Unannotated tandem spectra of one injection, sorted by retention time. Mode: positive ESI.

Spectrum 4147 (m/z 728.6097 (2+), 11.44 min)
57.070, 3
60.081, 1
71.085, 3
81.070, 2
83.085, 1
85.101, 2
86.096, 15
95.085, 3
104.107, 1
109.101, 1
124.999, 3
146.982, 32
184.073, 100
185.077, 11
186.078, 1
523.471, 8
545.451, 10
669.440, 3

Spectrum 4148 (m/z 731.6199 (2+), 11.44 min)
57.070, 1
60.081, 2
71.085, 1
86.096, 12
95.085, 1
125.000, 4
146.981, 15
184.073, 100
185.077, 7
526.480, 3
548.450, 3
672.462, 1

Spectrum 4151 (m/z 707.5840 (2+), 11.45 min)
60.081, 2
86.096, 7
87.100, 1
104.107, 1
125.000, 4
184.073, 100
185.077, 13

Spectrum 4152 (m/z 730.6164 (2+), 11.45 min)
60.081, 2
86.096, 9
125.000, 3
146.981, 4
184.073, 100
185.077, 5

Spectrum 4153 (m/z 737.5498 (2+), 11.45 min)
57.070, 5
59.077, 2
60.080, 3
69.070, 2
71.073, 4
71.085, 3
81.070, 2
83.085, 2
85.101, 3
86.096, 40
87.099, 3
95.085, 4
96.088, 2
109.100, 2
125.000, 4
132.075, 2
146.981, 97
147.985, 2
184.073, 100
185.077, 6
186.077, 2
264.267, 5
304.664, 2
532.500, 22
554.473, 23
666.665, 2
678.475, 10
737.548, 3

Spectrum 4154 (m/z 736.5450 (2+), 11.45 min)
57.070, 4
59.077, 2
60.080, 2
71.073, 3
71.085, 4
81.070, 2
83.085, 2
85.101, 3
86.096, 35
91.998, 3
95.085, 4
109.101, 2
132.075, 2
146.982, 93
147.985, 2
184.073, 100
185.077, 10
186.077, 3
219.231, 2
264.269, 7
265.274, 2
279.607, 2
408.956, 2
510.977, 2
531.497, 17
552.471, 2
553.472, 24
677.470, 10

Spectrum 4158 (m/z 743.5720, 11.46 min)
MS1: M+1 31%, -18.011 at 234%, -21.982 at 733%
57.070, 2
58.073, 1
59.061, 2
59.077, 2
61.083, 1
67.055, 1
71.073, 2
71.085, 2
81.070, 2
86.096, 25
87.099, 1
95.085, 2
101.106, 1
104.107, 2
125.000, 3
146.982, 54
147.985, 1
184.073, 100
185.076, 3
186.077, 1
264.268, 3
314.084, 3
351.154, 1
538.525, 8
560.501, 15
684.487, 4

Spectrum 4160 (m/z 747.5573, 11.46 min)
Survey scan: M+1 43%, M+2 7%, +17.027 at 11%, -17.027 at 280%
60.081, 2
86.096, 11
125.000, 3
146.981, 9
184.073, 100
185.076, 1
264.268, 1
542.534, 1
564.518, 3

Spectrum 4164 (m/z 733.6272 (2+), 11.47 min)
60.081, 2
86.096, 11
104.107, 1
125.000, 3
126.055, 1
146.982, 8
184.073, 100
185.077, 3
186.077, 2
264.268, 5
528.487, 1
550.519, 1

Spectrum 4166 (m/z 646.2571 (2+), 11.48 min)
57.070, 77
67.054, 74
69.070, 48
71.085, 71
72.080, 17
77.823, 16
79.054, 26
81.070, 81
83.085, 35
85.101, 32
91.054, 29
93.070, 65
95.085, 100
107.085, 40
109.101, 53
119.085, 16
121.101, 52
123.117, 32
135.117, 21
184.844, 21
215.220, 16
233.831, 17
268.607, 17
272.695, 23
305.380, 17
355.409, 20
576.111, 20
646.254, 87

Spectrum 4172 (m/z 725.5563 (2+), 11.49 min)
60.081, 1
86.096, 12
104.107, 1
125.000, 4
126.055, 1
146.981, 4
184.073, 100
185.077, 3
186.077, 1
264.268, 3
542.490, 10
666.481, 3

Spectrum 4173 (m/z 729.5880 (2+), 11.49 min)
60.081, 2
86.096, 9
104.107, 1
125.000, 3
146.982, 5
184.073, 100
185.077, 1
524.473, 1
546.449, 1

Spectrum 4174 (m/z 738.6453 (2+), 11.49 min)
57.070, 2
60.081, 2
71.073, 1
71.085, 2
81.070, 1
86.096, 13
91.054, 1
93.070, 1
95.085, 2
104.107, 1
109.101, 1
125.000, 4
146.982, 16
184.073, 100
185.076, 2
264.268, 2
313.273, 3
533.505, 3
555.485, 5
597.485, 3
679.477, 2

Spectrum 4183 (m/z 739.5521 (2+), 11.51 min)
57.070, 1
60.081, 2
86.096, 12
95.085, 1
125.000, 4
146.982, 12
184.073, 100
185.077, 6
264.268, 2
534.507, 3
556.487, 4
680.480, 1

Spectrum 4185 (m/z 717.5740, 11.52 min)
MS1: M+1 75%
60.081, 2
86.096, 8
104.107, 1
124.999, 4
184.073, 100
185.077, 4

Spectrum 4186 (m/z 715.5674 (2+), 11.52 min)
60.081, 2
86.096, 7
125.000, 3
184.073, 100
185.077, 6

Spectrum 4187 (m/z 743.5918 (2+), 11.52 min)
60.081, 2
86.096, 10
125.000, 3
146.982, 3
184.073, 100
185.077, 4
186.077, 1
264.267, 1

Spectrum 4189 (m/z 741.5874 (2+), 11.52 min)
60.081, 2
86.096, 9
104.107, 1
125.000, 3
146.981, 4
184.073, 100
185.077, 4

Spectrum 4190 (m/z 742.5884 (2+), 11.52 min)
60.081, 2
86.096, 9
125.000, 3
146.981, 3
184.073, 100
185.077, 8
264.267, 1

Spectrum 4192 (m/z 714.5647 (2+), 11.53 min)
60.081, 1
86.096, 7
125.000, 3
184.073, 100
185.077, 4

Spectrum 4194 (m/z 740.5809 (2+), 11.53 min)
60.081, 2
86.096, 8
125.000, 3
146.981, 2
184.073, 100
185.077, 5

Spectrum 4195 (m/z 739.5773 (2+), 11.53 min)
60.081, 1
86.096, 8
124.999, 4
146.982, 2
184.073, 100
185.077, 5

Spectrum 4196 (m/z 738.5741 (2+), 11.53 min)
60.081, 2
86.096, 8
104.107, 1
125.000, 4
146.982, 2
184.073, 100
185.077, 5
186.078, 2

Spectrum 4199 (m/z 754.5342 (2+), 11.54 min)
55.054, 1
57.070, 4
67.054, 2
69.070, 4
71.073, 2
71.085, 4
81.070, 6
83.086, 5
85.101, 3
86.096, 35
95.085, 8
97.101, 3
109.101, 6
121.101, 2
123.117, 3
125.000, 3
135.117, 1
146.982, 100
164.992, 1
184.073, 66
185.077, 6
186.078, 1
239.236, 1
439.223, 2
549.487, 21
571.469, 35
695.458, 8
754.531, 3

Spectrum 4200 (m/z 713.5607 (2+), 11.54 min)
60.081, 2
86.096, 7
125.000, 3
184.073, 100
185.077, 5

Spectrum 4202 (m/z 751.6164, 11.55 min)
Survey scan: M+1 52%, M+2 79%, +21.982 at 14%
60.081, 2
86.096, 9
125.000, 4
146.981, 2
184.073, 100
185.077, 4
186.078, 2
568.505, 5
692.495, 1

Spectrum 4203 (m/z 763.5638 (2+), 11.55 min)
57.070, 4
59.077, 3
67.054, 4
69.070, 5
71.073, 3
71.085, 4
72.089, 2
81.070, 6
83.085, 5
85.101, 2
86.096, 35
91.998, 3
93.070, 2
95.085, 7
97.101, 4
109.101, 4
121.101, 4
124.999, 3
135.117, 3
146.981, 100
184.073, 74
185.076, 4
422.236, 2
558.516, 19
578.522, 13
580.498, 36
704.492, 8
763.559, 5

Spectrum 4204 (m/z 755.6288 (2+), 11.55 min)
57.070, 3
60.081, 2
67.054, 1
69.070, 2
71.073, 2
71.085, 2
81.070, 2
83.085, 2
85.101, 1
86.096, 20
87.100, 2
95.085, 3
109.101, 1
121.101, 1
123.116, 1
125.000, 4
146.981, 44
147.985, 3
184.073, 100
185.077, 3
186.078, 1
550.490, 7
571.466, 2
572.472, 16
696.469, 4

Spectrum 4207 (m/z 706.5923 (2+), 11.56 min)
60.081, 2
86.096, 8
125.000, 4
184.073, 100
185.077, 10

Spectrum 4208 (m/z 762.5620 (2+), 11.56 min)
57.070, 8
67.054, 3
69.070, 8
71.073, 3
71.085, 6
81.070, 10
83.085, 8
85.101, 5
86.096, 38
93.070, 3
95.085, 9
97.101, 5
109.101, 5
111.117, 3
121.101, 7
123.117, 3
124.999, 3
135.116, 3
146.981, 100
147.985, 3
184.073, 81
185.076, 8
186.079, 3
237.220, 2
557.513, 19
577.517, 23
579.496, 35
703.481, 7

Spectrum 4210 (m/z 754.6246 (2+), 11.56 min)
55.054, 1
57.070, 4
67.054, 3
69.070, 4
71.073, 3
71.085, 5
81.070, 7
83.085, 4
85.101, 2
86.096, 37
91.991, 2
95.085, 7
97.101, 4
109.101, 4
111.117, 2
121.101, 2
123.117, 1
124.999, 3
135.117, 2
137.132, 2
146.982, 100
184.073, 71
185.076, 9
439.218, 3
549.486, 20
571.468, 41
571.559, 2
695.462, 9

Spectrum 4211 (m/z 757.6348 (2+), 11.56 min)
57.070, 2
60.081, 2
67.054, 2
69.070, 2
71.073, 1
71.085, 2
81.070, 3
83.085, 2
85.101, 1
86.096, 30
95.085, 4
97.101, 2
104.107, 1
109.101, 3
121.100, 1
123.117, 1
125.000, 4
146.982, 61
184.073, 100
185.077, 7
237.221, 1
470.267, 1
552.497, 10
574.479, 21
698.474, 5
723.821, 1

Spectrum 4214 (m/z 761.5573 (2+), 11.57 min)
55.054, 2
57.070, 3
59.077, 2
60.081, 2
69.070, 1
71.073, 2
81.070, 2
83.085, 2
86.096, 27
87.100, 2
91.991, 2
95.085, 2
97.101, 2
103.199, 1
109.101, 1
121.101, 2
124.999, 4
146.982, 61
164.992, 1
184.073, 100
185.077, 6
186.078, 4
272.044, 1
556.511, 12
576.495, 1
578.490, 20
702.482, 6
761.556, 3

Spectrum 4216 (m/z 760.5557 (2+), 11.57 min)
57.070, 1
60.056, 1
60.081, 2
69.070, 1
71.073, 1
71.085, 1
81.070, 2
85.101, 1
86.096, 22
87.099, 2
95.085, 2
121.101, 1
125.000, 4
146.982, 46
184.073, 100
185.077, 14
554.510, 1
555.506, 6
577.487, 12
701.478, 4
760.553, 1

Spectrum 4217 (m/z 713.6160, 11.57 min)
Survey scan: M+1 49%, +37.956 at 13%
60.081, 2
86.096, 9
104.107, 1
105.070, 1
124.999, 4
184.073, 100
185.077, 3

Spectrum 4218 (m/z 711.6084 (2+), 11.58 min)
60.081, 2
86.096, 7
104.107, 1
125.000, 3
184.073, 100
185.077, 2

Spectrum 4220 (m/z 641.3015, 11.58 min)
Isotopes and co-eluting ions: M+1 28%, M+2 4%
51.918, 29
57.070, 87
67.966, 29
69.014, 44
71.085, 77
72.887, 34
85.101, 49
91.998, 41
95.085, 100
97.101, 36
337.332, 37
340.003, 48
344.239, 40
549.489, 43

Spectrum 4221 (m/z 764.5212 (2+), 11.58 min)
55.054, 4
67.054, 10
69.070, 9
79.054, 5
81.070, 13
83.085, 10
86.096, 36
91.054, 7
93.070, 6
95.085, 12
97.101, 7
105.070, 4
107.085, 5
109.101, 7
119.085, 5
121.101, 7
125.000, 4
131.085, 4
135.116, 6
146.981, 100
184.073, 52
337.271, 4
339.288, 17
559.519, 15
579.521, 4
581.500, 36
623.499, 18
705.493, 9

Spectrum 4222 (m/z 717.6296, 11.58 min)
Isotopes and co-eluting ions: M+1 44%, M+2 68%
60.081, 2
86.096, 8
124.999, 3
184.073, 100
185.077, 4
186.078, 1

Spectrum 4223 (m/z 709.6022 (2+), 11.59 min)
60.081, 2
86.096, 7
104.107, 1
125.000, 3
184.073, 100
185.077, 2
186.078, 2

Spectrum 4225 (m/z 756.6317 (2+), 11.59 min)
60.081, 2
81.070, 1
83.085, 1
86.096, 14
87.099, 1
95.085, 1
124.999, 4
146.981, 17
184.073, 100
185.077, 5
551.492, 3
573.476, 6
697.466, 1

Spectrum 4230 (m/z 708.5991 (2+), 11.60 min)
60.081, 2
86.096, 9
87.099, 2
104.106, 1
115.086, 1
124.999, 3
184.073, 100
185.077, 25
186.078, 15
187.080, 2
708.607, 3

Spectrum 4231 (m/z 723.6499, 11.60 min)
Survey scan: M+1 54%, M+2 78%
60.081, 1
86.096, 8
124.999, 3
184.073, 100
185.076, 3
186.077, 1

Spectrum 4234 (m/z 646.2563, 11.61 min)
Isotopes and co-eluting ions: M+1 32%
54.958, 51
57.070, 77
81.070, 100
91.990, 81
272.704, 65
435.677, 75
464.979, 73
489.271, 77

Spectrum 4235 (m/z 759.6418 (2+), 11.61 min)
60.081, 1
69.070, 1
71.085, 1
86.096, 16
87.099, 1
124.999, 4
146.982, 24
147.985, 1
184.073, 100
185.076, 3
186.078, 1
554.504, 4
575.481, 1
576.485, 6
700.473, 2

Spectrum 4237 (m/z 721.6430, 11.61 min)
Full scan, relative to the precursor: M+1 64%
60.081, 2
86.096, 7
124.999, 3
184.073, 100
185.076, 6

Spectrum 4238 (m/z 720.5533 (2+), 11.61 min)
60.081, 2
86.096, 8
104.107, 1
125.000, 3
184.073, 100
185.076, 5

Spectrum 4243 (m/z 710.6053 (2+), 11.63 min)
60.081, 2
86.096, 7
104.107, 1
118.050, 5
124.999, 3
184.073, 100
185.077, 11
569.552, 1

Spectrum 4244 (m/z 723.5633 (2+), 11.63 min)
60.081, 1
86.096, 8
104.107, 1
125.000, 3
184.073, 100
185.077, 2

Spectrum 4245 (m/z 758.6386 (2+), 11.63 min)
57.070, 2
60.081, 2
67.054, 1
69.070, 1
71.073, 2
71.086, 2
81.070, 2
83.085, 2
86.096, 23
87.100, 2
95.085, 2
97.101, 1
104.107, 1
109.101, 2
125.000, 3
135.116, 1
146.981, 51
147.985, 2
184.073, 100
185.076, 6
186.077, 2
552.496, 1
553.499, 11
574.475, 3
575.481, 20
699.476, 6

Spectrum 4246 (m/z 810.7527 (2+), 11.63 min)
57.070, 7
60.081, 2
67.054, 3
69.070, 4
71.085, 9
74.096, 5
81.070, 7
83.086, 4
85.101, 5
86.096, 10
95.085, 11
97.101, 4
104.107, 2
109.101, 5
111.117, 2
120.966, 2
123.116, 4
124.999, 5
146.981, 3
184.073, 100
185.077, 12
207.998, 5
239.236, 2
523.470, 5
537.486, 19
551.504, 9
565.520, 5
625.611, 2

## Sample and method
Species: Homo sapiens
Acquired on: Thermo Q Exactive Orbitrap
Time: 24 hours
Genotype: wild type
Strain: A549
Material: lung cancer cells
Method: reversed phase C18, positive mode
Sample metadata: treatment: 10pc FBS and [U-13C6] glucose
Data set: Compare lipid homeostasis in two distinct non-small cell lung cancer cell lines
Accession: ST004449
